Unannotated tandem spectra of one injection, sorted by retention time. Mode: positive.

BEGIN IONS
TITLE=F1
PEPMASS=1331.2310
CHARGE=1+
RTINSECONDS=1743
673.861 60
680.680 100
1165.708 10
1245.716 6
1273.379 12
1279.211 15
1290.124 21
1294.969 36
1304.640 9
1313.212 16
1314.138 11
END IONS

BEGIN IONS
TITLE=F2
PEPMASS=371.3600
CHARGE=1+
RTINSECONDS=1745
162.134 46
190.171 41
204.200 36
216.191 43
230.222 36
234.237 44
243.220 39
244.221 100
245.224 51
258.210 61
259.230 42
260.257 64
274.247 49
288.291 52
END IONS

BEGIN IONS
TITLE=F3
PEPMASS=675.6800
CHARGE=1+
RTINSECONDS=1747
305.234 77
306.228 100
307.214 34
369.387 5
370.443 4
371.425 3
END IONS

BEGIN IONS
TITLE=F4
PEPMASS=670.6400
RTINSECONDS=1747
303.302 43
304.134 3
359.358 3
369.412 46
370.379 100
371.381 42
382.366 5
455.433 3
483.503 6
496.586 3
610.582 3
624.747 4
652.586 15
END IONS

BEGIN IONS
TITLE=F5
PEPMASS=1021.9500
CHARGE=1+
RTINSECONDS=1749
369.327 73
370.347 100
371.349 33
651.626 20
652.644 29
653.622 34
690.619 12
691.637 9
704.670 10
732.746 19
733.769 23
738.772 33
739.847 40
745.821 11
END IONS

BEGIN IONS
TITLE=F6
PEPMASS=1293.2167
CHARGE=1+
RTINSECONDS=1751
883.037 30
1041.849 91
1057.976 63
1081.744 45
1100.115 24
1168.361 21
1194.330 41
1203.423 52
1232.727 35
1236.106 36
1237.101 96
1275.433 100
1276.204 34
1285.562 61
END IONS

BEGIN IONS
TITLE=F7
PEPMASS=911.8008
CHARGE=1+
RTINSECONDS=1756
577.535 1
599.498 14
600.501 2
605.552 5
607.559 3
627.544 44
628.532 7
629.531 26
630.519 4
633.583 2
655.561 17
656.549 3
683.614 1
911.796 100
END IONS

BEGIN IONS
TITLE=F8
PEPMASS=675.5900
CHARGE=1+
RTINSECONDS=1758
305.184 77
306.197 100
307.274 40
370.359 4
371.290 4
607.260 2
657.657 3
END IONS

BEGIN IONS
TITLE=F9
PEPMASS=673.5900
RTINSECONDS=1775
95.085 1
109.101 1
135.116 2
147.117 2
149.133 2
161.133 3
175.148 1
243.210 1
303.229 25
304.233 22
305.245 47
369.351 11
370.355 4
673.583 100
END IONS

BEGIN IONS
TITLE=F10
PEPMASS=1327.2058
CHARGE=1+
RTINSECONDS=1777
423.363 32
1024.130 28
1136.114 33
1157.934 28
1204.334 26
1224.688 33
1242.975 91
1245.866 66
1259.985 68
1268.021 100
1269.123 32
1270.250 61
1309.796 67
1310.612 60
END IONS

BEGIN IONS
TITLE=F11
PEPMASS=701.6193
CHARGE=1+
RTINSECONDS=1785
305.181 100
397.443 4
583.587 2
616.940 3
619.321 4
641.468 3
683.601 6
END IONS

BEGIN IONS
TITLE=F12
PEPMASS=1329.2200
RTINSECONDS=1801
675.626 87
676.653 100
1154.593 2
1211.034 2
1261.128 3
1310.852 4
1311.488 2
1329.212 41
END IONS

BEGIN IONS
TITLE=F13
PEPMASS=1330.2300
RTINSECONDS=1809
675.635 74
676.709 100
677.671 21
1048.283 17
1197.992 18
1219.183 24
1243.703 18
1244.829 25
1245.750 27
1270.398 39
1272.199 32
1300.004 23
1311.864 42
1312.610 17
END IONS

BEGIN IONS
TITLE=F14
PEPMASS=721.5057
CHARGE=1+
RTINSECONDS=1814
351.284 68
352.189 72
397.289 39
581.229 36
597.534 55
636.211 100
637.198 32
639.499 30
640.117 36
661.440 71
663.384 99
702.729 29
703.571 68
704.599 33
END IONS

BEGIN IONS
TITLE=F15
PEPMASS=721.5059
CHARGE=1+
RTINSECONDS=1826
352.250 50
397.351 42
581.181 29
597.548 50
606.398 23
636.284 100
637.328 24
639.324 42
653.142 27
661.555 91
663.521 43
675.367 24
702.848 55
703.768 42
END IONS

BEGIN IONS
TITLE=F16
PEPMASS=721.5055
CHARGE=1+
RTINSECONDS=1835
351.190 41
352.275 84
397.319 42
595.348 40
597.632 45
633.458 37
636.140 100
639.353 85
652.837 49
661.086 57
661.999 48
663.583 79
703.563 98
704.606 73
END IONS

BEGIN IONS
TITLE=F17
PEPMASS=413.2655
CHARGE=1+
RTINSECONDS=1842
189.049 4
301.124 100
302.244 8
325.229 5
328.105 4
330.329 3
331.169 4
339.242 4
345.108 4
353.332 6
355.271 10
394.370 3
395.287 10
396.323 5
END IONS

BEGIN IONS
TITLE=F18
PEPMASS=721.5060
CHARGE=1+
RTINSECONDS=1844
351.286 60
352.253 80
597.450 84
623.731 51
635.813 58
636.584 39
637.277 42
639.172 73
640.080 49
660.953 45
661.660 82
663.394 90
702.646 44
703.706 100
END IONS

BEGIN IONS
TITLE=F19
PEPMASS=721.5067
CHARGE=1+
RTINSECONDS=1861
351.264 42
352.192 31
397.291 24
572.052 33
595.478 24
597.551 73
635.677 31
636.430 99
639.087 80
640.131 43
653.404 24
661.338 100
663.548 63
703.751 67
END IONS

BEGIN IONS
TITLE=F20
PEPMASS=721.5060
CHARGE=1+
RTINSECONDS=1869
352.316 38
397.334 36
595.387 24
597.576 50
636.085 100
637.289 38
639.121 76
640.088 41
653.230 34
654.173 24
661.408 96
663.280 86
702.942 40
703.738 54
END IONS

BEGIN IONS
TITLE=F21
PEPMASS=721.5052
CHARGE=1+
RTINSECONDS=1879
352.302 32
597.464 51
635.367 32
636.298 100
637.224 32
638.506 53
639.188 48
653.251 34
654.090 31
661.242 68
663.461 95
702.831 50
703.633 75
704.695 32
END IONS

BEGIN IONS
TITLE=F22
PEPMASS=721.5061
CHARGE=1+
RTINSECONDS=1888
351.281 26
352.321 29
397.309 23
616.572 25
636.167 100
637.172 29
638.876 27
639.840 38
653.253 35
661.247 25
662.116 33
663.476 51
702.764 31
703.577 44
END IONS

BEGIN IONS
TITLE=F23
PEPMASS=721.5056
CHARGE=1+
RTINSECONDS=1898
351.260 30
397.219 31
571.210 18
597.335 50
623.744 28
636.529 96
639.137 67
653.243 44
661.015 41
661.876 27
663.648 37
702.570 33
703.571 100
704.750 21
END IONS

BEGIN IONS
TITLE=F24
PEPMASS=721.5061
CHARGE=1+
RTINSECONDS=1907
351.266 24
352.229 29
597.571 61
598.752 30
636.318 100
639.483 84
653.233 69
661.296 66
662.179 34
663.334 30
675.123 26
702.812 88
703.634 85
704.641 27
END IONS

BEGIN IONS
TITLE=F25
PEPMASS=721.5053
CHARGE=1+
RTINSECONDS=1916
352.250 43
397.304 81
595.506 45
597.507 81
636.272 73
637.172 32
638.458 37
639.285 66
640.128 73
653.201 40
661.173 60
663.590 78
703.709 100
704.550 56
END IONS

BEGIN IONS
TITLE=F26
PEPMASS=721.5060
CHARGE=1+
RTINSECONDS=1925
397.257 10
571.829 9
597.512 15
634.670 9
635.801 12
636.483 33
639.020 24
639.998 18
653.744 17
661.103 28
663.253 9
702.898 11
703.736 11
721.513 100
END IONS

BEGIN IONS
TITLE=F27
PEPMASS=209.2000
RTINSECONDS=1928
149.050 100
163.152 3
167.032 59
191.044 81
END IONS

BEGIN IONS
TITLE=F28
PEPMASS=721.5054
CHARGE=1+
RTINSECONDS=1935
353.300 26
568.749 26
593.406 21
597.768 51
635.297 25
636.454 100
637.242 32
639.214 56
661.375 57
662.256 23
663.563 48
702.885 34
703.618 76
704.508 22
END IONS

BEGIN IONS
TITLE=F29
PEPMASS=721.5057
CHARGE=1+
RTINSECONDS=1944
351.299 32
352.342 28
571.107 29
575.652 40
581.964 27
634.970 35
636.328 100
637.136 35
639.217 56
661.323 46
663.569 85
702.939 30
703.700 74
704.623 42
END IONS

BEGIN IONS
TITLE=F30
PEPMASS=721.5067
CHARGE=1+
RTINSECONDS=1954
352.302 40
397.287 44
533.460 38
571.869 45
597.584 80
634.847 38
636.151 81
638.883 66
653.211 56
654.051 47
661.128 44
663.480 85
702.960 37
703.638 100
END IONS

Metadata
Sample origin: Homo sapiens
MS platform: LTQ Velos ETD
Method: LC-MS/MS lipidomics positive mode
Material: blood plasma
Clinical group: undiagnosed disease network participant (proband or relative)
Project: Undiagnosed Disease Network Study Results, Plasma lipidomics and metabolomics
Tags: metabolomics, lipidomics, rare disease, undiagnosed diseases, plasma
